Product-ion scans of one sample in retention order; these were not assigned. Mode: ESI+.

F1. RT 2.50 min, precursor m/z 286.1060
(140.054 12)
(167.065 14)
(241.082 13)
(242.089 8)
(243.093 7)
(258.104 7)
(267.086 23)
(268.095 45)
(269.092 8)
(286.104 100)

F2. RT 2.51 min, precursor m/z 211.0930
(115.058 44)
(140.056 34)
(141.060 8)
(166.067 10)
(167.066 23)
(168.072 19)
(169.081 100)
(192.073 15)
(193.081 48)
(211.095 13)

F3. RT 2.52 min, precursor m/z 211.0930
(115.058 56)
(140.053 32)
(167.066 24)
(168.073 22)
(169.081 100)
(170.085 12)
(192.076 17)
(193.082 65)
(194.084 12)
(211.094 13)

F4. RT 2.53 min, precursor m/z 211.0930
(115.058 48)
(140.053 30)
(142.068 14)
(166.070 16)
(167.066 27)
(168.073 30)
(169.081 100)
(192.073 20)
(193.080 63)
(194.085 10)

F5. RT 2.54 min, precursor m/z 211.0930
(115.058 46)
(140.056 38)
(142.073 15)
(166.075 14)
(167.063 29)
(168.070 65)
(169.080 100)
(192.075 17)
(193.081 63)
(194.116 17)

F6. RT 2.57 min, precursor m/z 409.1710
(155.097 4)
(168.093 5)
(280.899 4)
(289.117 5)
(338.857 37)
(339.871 11)
(340.851 7)
(350.821 6)
(356.877 18)
(409.171 100)

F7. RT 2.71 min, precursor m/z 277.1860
(123.048 8)
(132.908 9)
(133.914 17)
(149.911 11)
(179.111 93)
(180.119 11)
(217.166 17)
(219.143 17)
(235.175 100)
(236.178 22)

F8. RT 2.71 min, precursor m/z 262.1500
(145.093 4)
(186.096 20)
(187.102 18)
(203.136 13)
(204.137 3)
(206.086 4)
(232.103 14)
(246.118 100)
(247.124 34)
(262.150 27)

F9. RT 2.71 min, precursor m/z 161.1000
(77.042 48)
(91.058 45)
(103.057 72)
(105.073 47)
(115.059 43)
(121.069 48)
(127.059 43)
(131.053 100)
(145.069 65)
(146.076 49)

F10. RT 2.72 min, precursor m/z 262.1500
(172.080 4)
(186.095 12)
(187.104 13)
(188.111 5)
(202.127 5)
(203.137 13)
(232.104 16)
(246.118 100)
(247.124 28)
(262.150 23)

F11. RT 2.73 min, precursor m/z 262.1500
(146.100 5)
(186.097 12)
(187.103 14)
(202.127 5)
(203.136 12)
(232.104 13)
(246.119 100)
(247.124 34)
(248.130 4)
(262.152 28)

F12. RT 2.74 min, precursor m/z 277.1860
(95.052 8)
(107.052 7)
(123.048 9)
(131.090 10)
(163.081 7)
(179.111 100)
(217.163 8)
(219.142 17)
(235.175 92)
(236.179 16)

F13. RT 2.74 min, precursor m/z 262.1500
(146.068 4)
(146.100 4)
(186.096 11)
(187.103 13)
(203.135 15)
(232.102 15)
(246.119 100)
(247.125 33)
(248.128 3)
(262.151 24)

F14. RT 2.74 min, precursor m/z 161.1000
(77.042 36)
(91.057 41)
(103.058 49)
(105.073 57)
(115.057 47)
(121.068 53)
(128.066 37)
(131.053 100)
(145.070 53)
(146.076 37)

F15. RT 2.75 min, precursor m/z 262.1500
(146.099 5)
(186.096 12)
(187.104 18)
(188.109 5)
(203.136 18)
(205.080 4)
(232.103 12)
(246.118 100)
(247.124 34)
(262.150 26)

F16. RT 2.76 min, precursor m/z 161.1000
(77.041 44)
(91.058 47)
(103.058 51)
(105.073 49)
(115.057 52)
(121.068 43)
(127.058 34)
(131.053 100)
(145.069 51)
(146.076 44)

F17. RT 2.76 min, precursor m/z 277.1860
(107.052 6)
(123.049 8)
(131.089 7)
(163.081 8)
(179.112 100)
(180.116 11)
(217.165 9)
(219.144 16)
(235.176 94)
(236.180 11)

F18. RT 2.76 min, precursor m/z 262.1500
(186.097 11)
(187.104 13)
(188.109 4)
(202.124 4)
(203.136 16)
(206.088 4)
(232.104 11)
(246.119 100)
(247.125 33)
(262.152 23)

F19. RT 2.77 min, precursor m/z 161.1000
(77.042 39)
(91.058 43)
(103.058 37)
(105.073 49)
(115.058 37)
(121.068 47)
(127.060 35)
(131.053 100)
(145.070 60)
(146.076 40)

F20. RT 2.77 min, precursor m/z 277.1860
(123.050 8)
(133.917 5)
(159.120 5)
(163.078 8)
(179.111 100)
(180.114 7)
(217.166 7)
(219.142 10)
(235.175 88)
(236.180 12)

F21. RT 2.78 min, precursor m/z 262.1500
(146.100 4)
(186.097 10)
(187.104 14)
(188.110 4)
(202.128 4)
(203.135 12)
(232.104 16)
(246.118 100)
(247.125 28)
(262.151 25)

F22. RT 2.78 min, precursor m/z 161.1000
(77.042 46)
(91.058 41)
(103.058 56)
(105.073 51)
(117.072 39)
(121.069 58)
(128.064 35)
(131.053 100)
(145.069 58)
(146.077 51)

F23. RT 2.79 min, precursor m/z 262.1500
(146.101 5)
(186.096 14)
(187.103 12)
(188.111 5)
(202.130 5)
(203.135 20)
(232.102 14)
(246.119 100)
(247.125 34)
(262.151 35)

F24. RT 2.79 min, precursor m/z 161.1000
(77.043 34)
(91.058 48)
(103.059 58)
(105.073 50)
(115.058 56)
(121.068 66)
(127.058 39)
(131.054 100)
(145.070 81)
(146.075 54)

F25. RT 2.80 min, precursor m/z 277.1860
(123.047 11)
(132.908 11)
(149.913 9)
(150.916 10)
(179.111 94)
(180.114 17)
(217.167 9)
(219.145 12)
(235.175 100)
(236.176 21)

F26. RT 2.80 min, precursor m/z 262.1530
(173.087 6)
(186.096 16)
(187.103 17)
(203.136 16)
(206.091 5)
(232.104 10)
(246.118 100)
(247.123 41)
(248.132 5)
(262.149 31)

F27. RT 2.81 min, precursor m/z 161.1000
(77.041 62)
(91.057 74)
(103.058 55)
(105.074 85)
(115.057 71)
(117.073 86)
(121.069 51)
(127.059 46)
(131.053 100)
(145.068 79)

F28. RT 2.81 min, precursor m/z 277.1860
(105.075 21)
(123.045 20)
(131.090 17)
(132.907 19)
(133.914 35)
(149.911 25)
(150.916 29)
(179.111 79)
(219.142 21)
(235.177 100)

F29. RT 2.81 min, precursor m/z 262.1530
(146.096 4)
(186.096 15)
(187.107 13)
(188.110 4)
(203.135 24)
(206.084 5)
(232.102 15)
(246.118 100)
(247.128 38)
(262.151 26)

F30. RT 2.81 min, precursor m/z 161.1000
(77.042 34)
(91.057 40)
(103.058 33)
(105.075 57)
(115.059 45)
(127.056 29)
(128.064 36)
(131.054 100)
(145.071 41)
(146.081 37)

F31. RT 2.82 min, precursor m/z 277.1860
(132.909 71)
(133.915 72)
(149.912 38)
(150.916 40)
(151.923 31)
(167.918 50)
(168.929 35)
(179.112 100)
(201.053 25)
(235.178 100)

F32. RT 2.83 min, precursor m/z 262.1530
(89.040 15)
(144.050 18)
(144.084 18)
(178.953 15)
(186.092 15)
(203.143 21)
(232.103 34)
(246.118 100)
(247.127 63)
(262.150 60)

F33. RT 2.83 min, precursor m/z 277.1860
(132.909 68)
(133.915 66)
(149.897 16)
(149.912 100)
(150.919 34)
(151.927 18)
(167.919 22)
(179.114 45)
(201.054 24)
(235.176 49)

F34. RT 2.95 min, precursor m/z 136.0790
(62.967 8)
(80.977 100)
(81.069 3)
(89.042 3)
(91.059 14)
(92.060 5)
(98.978 8)
(98.987 22)
(107.051 22)

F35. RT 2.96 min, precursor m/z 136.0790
(62.967 10)
(77.042 4)
(80.978 100)
(91.058 16)
(93.064 3)
(98.989 18)
(118.063 4)

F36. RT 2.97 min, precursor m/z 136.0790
(65.042 4)
(77.042 6)
(79.057 9)
(80.977 100)
(91.059 25)
(98.989 22)
(107.055 5)
(113.042 4)

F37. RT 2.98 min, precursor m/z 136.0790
(56.970 6)
(62.967 15)
(80.977 100)
(91.056 10)
(98.989 60)
(107.054 9)
(119.030 5)

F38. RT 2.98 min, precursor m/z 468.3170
(86.099 30)
(98.986 6)
(104.111 56)
(125.003 31)
(184.077 100)
(185.083 6)
(285.250 5)

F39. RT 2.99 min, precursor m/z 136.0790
(62.966 11)
(65.043 5)
(80.978 100)
(98.989 16)
(107.059 5)

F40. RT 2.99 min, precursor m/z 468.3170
(86.100 28)
(98.987 7)
(104.111 59)
(125.003 40)
(166.067 7)
(184.079 100)
(185.081 5)

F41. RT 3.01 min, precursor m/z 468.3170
(86.100 35)
(98.987 6)
(104.111 59)
(125.004 31)
(144.969 3)
(166.067 4)
(184.079 100)

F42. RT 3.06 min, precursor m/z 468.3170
(86.101 29)
(98.986 4)
(104.112 46)
(109.109 6)
(125.002 25)
(166.067 4)
(184.078 100)
(185.083 5)

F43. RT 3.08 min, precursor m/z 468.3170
(86.102 30)
(104.109 68)
(125.006 37)
(184.080 100)
(185.085 4)
(285.256 5)
(348.823 5)

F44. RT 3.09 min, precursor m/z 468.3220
(82.074 7)
(86.100 44)
(104.100 28)
(104.111 60)
(125.004 30)
(166.053 12)
(166.069 21)
(184.080 100)
(250.098 6)
(333.325 7)

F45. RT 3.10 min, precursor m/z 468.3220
(82.069 6)
(86.100 24)
(98.986 5)
(104.113 45)
(111.120 11)
(125.002 54)
(166.066 7)
(167.068 6)
(184.080 100)
(242.104 6)

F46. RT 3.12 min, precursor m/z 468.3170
(86.099 37)
(104.109 37)
(125.002 22)
(166.068 12)
(184.077 100)
(185.078 9)
(207.095 8)
(316.296 11)
(360.358 12)
(374.171 7)

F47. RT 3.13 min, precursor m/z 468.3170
(86.099 45)
(98.990 11)
(104.109 40)
(115.055 7)
(122.077 8)
(125.002 20)
(184.079 100)
(185.084 10)
(259.130 13)
(349.812 10)

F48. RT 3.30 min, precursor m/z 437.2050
(79.053 4)
(89.042 4)
(147.123 4)
(165.048 4)
(167.060 9)
(219.921 4)
(276.233 7)
(303.129 8)
(323.089 4)
(437.203 100)

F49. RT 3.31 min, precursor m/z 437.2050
(151.078 6)
(158.066 5)
(165.130 4)
(185.074 6)
(210.191 6)
(275.129 10)
(299.275 10)
(349.165 4)
(374.172 5)
(437.202 100)

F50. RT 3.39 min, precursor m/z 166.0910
(77.042 10)
(78.051 7)
(83.061 5)
(91.058 13)
(93.074 9)
(103.058 100)
(115.057 11)
(120.083 35)
(121.086 5)
(137.091 5)

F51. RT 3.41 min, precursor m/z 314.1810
(140.058 24)
(216.084 18)
(226.068 36)
(242.085 15)
(242.103 15)
(243.099 57)
(253.085 42)
(257.212 18)
(271.094 100)
(289.084 25)

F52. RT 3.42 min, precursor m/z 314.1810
(83.065 23)
(106.090 11)
(110.071 19)
(140.053 11)
(187.142 7)
(242.084 61)
(243.095 51)
(253.089 10)
(271.093 100)
(289.102 9)

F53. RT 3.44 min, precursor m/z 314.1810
(140.053 16)
(209.879 18)
(214.071 12)
(226.069 10)
(242.087 52)
(243.098 100)
(253.085 11)
(271.093 82)
(272.099 15)
(289.099 26)

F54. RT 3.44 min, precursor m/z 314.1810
(211.882 15)
(216.088 30)
(226.071 19)
(226.115 14)
(242.092 40)
(243.095 33)
(252.071 13)
(253.079 22)
(271.091 100)
(289.100 12)

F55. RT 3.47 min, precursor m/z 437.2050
(114.094 5)
(118.067 4)
(163.089 4)
(169.079 5)
(228.099 5)
(344.791 4)
(397.424 4)
(397.834 9)
(416.214 5)
(437.208 100)

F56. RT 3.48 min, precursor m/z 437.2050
(83.013 5)
(97.063 4)
(106.040 4)
(207.104 4)
(226.188 5)
(239.173 4)
(246.837 5)
(303.140 8)
(407.208 4)
(437.204 100)

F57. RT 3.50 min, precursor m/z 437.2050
(129.067 11)
(169.047 10)
(199.083 5)
(283.023 4)
(303.132 21)
(377.171 13)
(391.306 4)
(407.186 4)
(407.233 4)
(437.201 100)

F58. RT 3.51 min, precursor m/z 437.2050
(57.074 7)
(109.107 6)
(221.053 9)
(229.088 7)
(238.079 7)
(320.301 6)
(349.200 10)
(360.938 24)
(384.156 7)
(437.200 100)

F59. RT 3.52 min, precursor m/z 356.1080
(154.068 4)
(155.066 13)
(255.098 36)
(256.103 9)
(281.101 41)
(282.109 64)
(283.107 9)
(309.095 4)
(310.105 100)
(311.110 13)

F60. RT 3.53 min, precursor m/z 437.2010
(130.071 5)
(155.021 9)
(231.107 6)
(270.005 20)
(295.107 5)
(303.115 5)
(303.141 5)
(336.872 13)
(340.202 5)
(437.203 100)

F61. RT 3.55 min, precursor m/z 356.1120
(155.066 11)
(254.088 7)
(255.099 35)
(256.104 9)
(281.100 47)
(282.108 65)
(283.110 17)
(292.091 5)
(310.105 100)
(311.109 16)

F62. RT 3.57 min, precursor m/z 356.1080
(155.063 11)
(183.061 8)
(211.055 6)
(255.098 45)
(256.102 13)
(281.104 43)
(282.110 68)
(283.107 15)
(310.106 100)
(311.109 21)

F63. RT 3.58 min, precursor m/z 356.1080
(155.067 13)
(169.042 8)
(255.097 40)
(256.098 10)
(281.103 39)
(282.109 54)
(283.102 10)
(293.096 6)
(310.105 100)
(311.108 18)

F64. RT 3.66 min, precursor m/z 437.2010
(92.054 7)
(119.084 12)
(146.058 4)
(146.071 4)
(169.017 3)
(198.963 4)
(291.112 3)
(301.136 3)
(303.122 6)
(437.204 100)

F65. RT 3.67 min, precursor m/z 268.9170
(72.050 7)
(91.057 100)
(110.078 8)
(142.072 13)
(145.854 6)
(166.074 7)
(170.085 7)
(228.053 5)
(241.093 29)
(252.079 6)

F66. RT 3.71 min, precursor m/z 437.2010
(79.056 3)
(107.012 4)
(118.070 12)
(130.069 4)
(158.066 12)
(199.073 3)
(206.094 6)
(322.320 3)
(366.337 3)
(437.202 100)

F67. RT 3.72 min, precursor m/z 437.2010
(130.063 7)
(159.124 5)
(161.055 13)
(252.268 4)
(254.098 4)
(303.118 13)
(303.141 7)
(313.108 4)
(337.283 5)
(437.197 100)

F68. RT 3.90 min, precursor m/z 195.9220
(64.883 4)
(78.990 12)
(120.944 4)
(130.975 5)
(138.957 100)
(139.949 6)
(141.066 5)
(156.966 5)
(157.957 4)
(166.086 12)

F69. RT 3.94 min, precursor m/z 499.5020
(88.079 66)
(136.081 4)
(168.081 18)
(242.254 100)
(243.257 33)
(274.285 6)
(281.146 5)
(337.151 5)
(379.170 4)
(407.796 14)

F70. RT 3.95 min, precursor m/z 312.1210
(140.054 44)
(141.054 5)
(167.065 100)
(168.065 13)
(185.075 15)
(210.867 4)
(210.883 3)

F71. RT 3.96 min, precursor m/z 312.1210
(140.054 33)
(141.058 3)
(167.065 100)
(168.067 9)
(185.077 12)

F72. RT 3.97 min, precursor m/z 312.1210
(140.054 59)
(141.057 6)
(167.065 100)
(168.068 11)
(185.075 14)
(211.878 5)

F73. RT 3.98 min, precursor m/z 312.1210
(140.055 40)
(141.057 8)
(167.066 100)
(168.068 10)
(185.077 16)

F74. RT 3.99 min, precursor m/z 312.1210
(113.042 3)
(140.054 52)
(141.055 6)
(167.064 100)
(168.070 11)
(185.076 9)

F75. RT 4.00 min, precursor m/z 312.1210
(140.054 44)
(141.059 3)
(167.065 100)
(168.068 10)
(185.078 18)
(210.879 3)

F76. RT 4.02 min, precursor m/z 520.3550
(71.074 6)
(81.077 5)
(86.099 18)
(104.111 84)
(125.004 25)
(166.071 14)
(184.079 100)
(185.082 18)
(296.147 7)
(437.301 5)

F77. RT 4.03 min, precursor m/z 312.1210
(140.054 47)
(166.058 3)
(167.066 100)
(168.069 8)
(185.074 29)
(185.138 4)
(209.878 4)
(210.873 4)
(211.874 3)
(229.888 7)

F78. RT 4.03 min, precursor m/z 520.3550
(86.100 14)
(104.110 42)
(125.004 29)
(125.090 5)
(166.070 11)
(184.080 100)
(185.087 6)
(502.350 3)

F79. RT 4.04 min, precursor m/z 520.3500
(86.101 20)
(98.987 5)
(104.110 61)
(125.006 23)
(166.065 4)
(184.078 100)
(185.077 9)
(229.173 3)
(264.240 3)
(460.801 3)

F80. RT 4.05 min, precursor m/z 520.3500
(81.073 4)
(86.093 4)
(86.100 19)
(96.091 8)
(104.112 62)
(125.004 27)
(166.054 9)
(184.080 100)
(337.281 8)
(477.815 5)

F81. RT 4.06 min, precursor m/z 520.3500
(71.077 9)
(86.094 12)
(86.103 8)
(95.086 9)
(104.110 57)
(125.002 63)
(174.034 6)
(184.077 100)
(184.099 6)
(425.800 6)

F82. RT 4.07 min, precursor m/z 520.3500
(86.099 6)
(98.988 6)
(104.112 30)
(105.115 5)
(125.004 24)
(149.131 3)
(155.030 4)
(166.068 6)
(184.079 100)
(185.080 5)

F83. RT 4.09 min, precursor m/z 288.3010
(70.068 14)
(88.072 29)
(91.059 22)
(92.057 11)
(130.073 30)
(173.036 40)
(186.045 22)
(200.932 14)
(212.047 21)
(213.056 100)

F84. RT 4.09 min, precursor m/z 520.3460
(81.069 7)
(86.100 25)
(104.110 38)
(125.000 15)
(125.012 10)
(163.146 5)
(166.069 6)
(184.077 100)
(215.191 5)
(389.778 7)

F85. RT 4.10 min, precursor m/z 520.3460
(86.100 26)
(104.109 37)
(119.093 8)
(125.003 39)
(132.054 8)
(166.074 8)
(184.079 100)
(185.085 17)
(425.800 7)
(426.789 7)

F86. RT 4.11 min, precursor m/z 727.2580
(105.037 94)
(533.169 38)
(551.169 45)
(638.203 42)
(643.242 87)
(644.246 37)
(656.213 33)
(667.241 100)
(685.252 88)
(686.255 45)

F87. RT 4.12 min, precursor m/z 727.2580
(105.038 48)
(580.203 21)
(614.197 27)
(638.190 25)
(643.239 40)
(644.244 29)
(667.242 76)
(685.251 100)
(686.258 29)
(709.247 30)

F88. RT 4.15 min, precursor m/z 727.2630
(509.165 23)
(551.179 28)
(614.198 24)
(639.202 18)
(643.244 61)
(667.237 43)
(668.236 22)
(685.250 100)
(686.254 32)
(709.250 20)

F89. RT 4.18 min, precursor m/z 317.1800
(91.059 12)
(93.071 7)
(95.057 12)
(103.058 25)
(107.043 8)
(120.084 100)
(121.091 9)
(143.088 8)
(166.937 8)
(212.874 6)

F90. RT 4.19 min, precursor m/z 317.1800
(67.055 5)
(77.038 5)
(93.070 7)
(103.057 8)
(106.090 8)
(120.085 100)
(121.087 14)
(149.917 10)
(261.113 10)
(277.901 11)

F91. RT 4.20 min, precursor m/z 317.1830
(88.076 6)
(88.084 5)
(93.068 6)
(102.048 6)
(103.060 10)
(107.085 6)
(120.086 100)
(121.080 44)
(258.911 10)
(280.883 8)

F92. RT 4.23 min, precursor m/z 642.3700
(95.052 7)
(95.086 8)
(106.073 6)
(122.066 14)
(140.073 10)
(152.075 9)
(188.098 24)
(308.286 5)
(339.299 100)
(340.304 20)

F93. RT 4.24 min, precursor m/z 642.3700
(79.053 7)
(122.063 23)
(126.057 7)
(140.077 25)
(170.089 14)
(188.096 31)
(276.066 19)
(339.297 100)
(340.297 18)
(529.717 11)

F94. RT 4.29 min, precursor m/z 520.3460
(87.106 9)
(104.109 28)
(109.108 16)
(125.003 15)
(137.075 18)
(184.077 100)
(373.166 9)
(394.830 7)
(443.813 11)
(520.350 9)

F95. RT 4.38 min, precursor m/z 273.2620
(77.045 6)
(88.040 7)
(95.087 7)
(104.962 8)
(198.940 6)
(212.247 47)
(213.247 8)
(230.251 100)
(231.271 8)
(255.250 35)

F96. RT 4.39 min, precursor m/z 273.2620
(71.088 23)
(85.105 24)
(87.059 10)
(131.923 9)
(178.150 6)
(191.874 7)
(212.247 56)
(230.254 100)
(231.256 32)
(255.246 13)

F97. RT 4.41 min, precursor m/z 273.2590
(57.073 6)
(71.087 16)
(87.054 4)
(125.061 4)
(149.145 11)
(165.936 5)
(228.181 6)
(230.254 100)
(231.265 8)
(255.246 20)

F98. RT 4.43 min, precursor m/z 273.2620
(87.059 10)
(104.059 6)
(130.915 7)
(131.918 6)
(132.913 18)
(148.913 8)
(175.911 10)
(212.240 51)
(230.255 100)
(231.260 12)

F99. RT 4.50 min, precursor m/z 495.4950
(86.101 3)
(104.111 3)
(111.067 2)
(125.001 3)
(184.079 14)
(212.242 5)
(213.244 2)
(266.256 8)
(284.263 4)
(495.499 100)

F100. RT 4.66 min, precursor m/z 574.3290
(86.099 22)
(104.111 37)
(105.105 9)
(182.091 11)
(184.971 49)
(202.984 23)
(244.049 12)
(262.058 100)
(263.056 13)
(314.280 11)

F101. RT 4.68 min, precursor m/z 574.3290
(86.099 41)
(104.113 21)
(182.089 7)
(184.972 64)
(202.985 25)
(203.028 9)
(244.051 33)
(262.059 100)
(263.064 15)
(313.280 11)

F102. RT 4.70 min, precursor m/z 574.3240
(71.076 25)
(86.100 39)
(104.110 50)
(184.080 15)
(184.972 75)
(202.985 15)
(244.045 25)
(262.059 100)
(263.054 15)
(313.283 66)

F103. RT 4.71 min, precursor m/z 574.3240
(81.076 12)
(86.099 22)
(104.110 49)
(184.974 53)
(186.977 11)
(202.983 24)
(203.976 33)
(244.042 14)
(262.056 100)
(313.283 26)

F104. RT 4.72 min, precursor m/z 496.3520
(125.004 19)
(166.066 4)
(184.079 100)

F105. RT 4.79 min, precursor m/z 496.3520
(86.100 24)
(98.988 4)
(104.111 45)
(105.116 4)
(125.004 24)
(184.079 100)

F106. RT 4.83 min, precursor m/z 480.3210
(79.059 11)
(95.089 43)
(97.107 22)
(98.989 17)
(109.104 14)
(121.104 28)
(135.122 15)
(308.305 87)
(339.297 100)
(340.301 31)

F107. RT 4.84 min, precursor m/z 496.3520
(85.103 4)
(86.100 38)
(104.111 60)
(105.113 6)
(125.005 22)
(126.008 4)
(166.067 6)
(184.079 100)
(185.076 7)
(224.132 4)

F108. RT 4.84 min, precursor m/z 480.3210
(81.074 16)
(83.090 20)
(95.091 12)
(97.105 16)
(98.988 13)
(109.105 9)
(135.124 10)
(308.302 42)
(339.297 100)
(340.307 15)

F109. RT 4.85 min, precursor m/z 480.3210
(93.073 13)
(95.091 13)
(109.104 12)
(121.106 13)
(135.123 10)
(155.016 10)
(308.304 30)
(309.304 9)
(339.296 100)
(340.294 17)

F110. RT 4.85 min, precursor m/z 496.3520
(86.100 37)
(87.103 5)
(98.990 6)
(104.110 57)
(105.115 7)
(124.989 6)
(125.004 26)
(166.066 6)
(184.079 100)
(185.081 13)

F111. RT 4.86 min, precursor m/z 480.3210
(81.073 12)
(83.090 13)
(95.087 14)
(97.106 14)
(121.107 12)
(135.121 15)
(308.303 40)
(309.297 10)
(339.296 100)
(340.301 23)

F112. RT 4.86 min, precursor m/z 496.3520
(86.101 42)
(104.111 75)
(125.002 23)
(166.065 7)
(181.030 3)
(184.079 100)

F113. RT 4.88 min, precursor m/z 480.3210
(81.073 11)
(93.071 13)
(95.088 26)
(98.988 13)
(107.087 11)
(109.105 11)
(155.013 9)
(308.298 32)
(339.296 100)
(340.299 10)

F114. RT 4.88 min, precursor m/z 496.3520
(86.100 22)
(98.990 9)
(104.111 56)
(105.115 7)
(123.118 4)
(125.003 29)
(166.070 8)
(184.079 100)
(185.087 4)
(214.978 6)

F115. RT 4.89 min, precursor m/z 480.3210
(81.074 22)
(83.090 17)
(93.073 14)
(95.090 26)
(98.987 15)
(107.088 11)
(135.121 13)
(308.304 35)
(339.298 100)
(340.299 12)

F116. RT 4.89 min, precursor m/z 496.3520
(86.100 14)
(104.112 32)
(123.121 10)
(125.005 26)
(166.065 7)
(184.080 100)
(314.274 4)

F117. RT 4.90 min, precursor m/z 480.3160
(79.058 9)
(83.091 8)
(93.075 9)
(95.087 16)
(98.989 13)
(109.106 9)
(121.101 5)
(308.302 35)
(339.297 100)
(340.300 14)

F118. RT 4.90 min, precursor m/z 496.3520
(86.101 22)
(104.110 55)
(105.110 7)
(125.002 25)
(166.076 8)
(184.078 100)
(185.083 5)
(221.212 4)
(313.277 4)
(427.764 7)
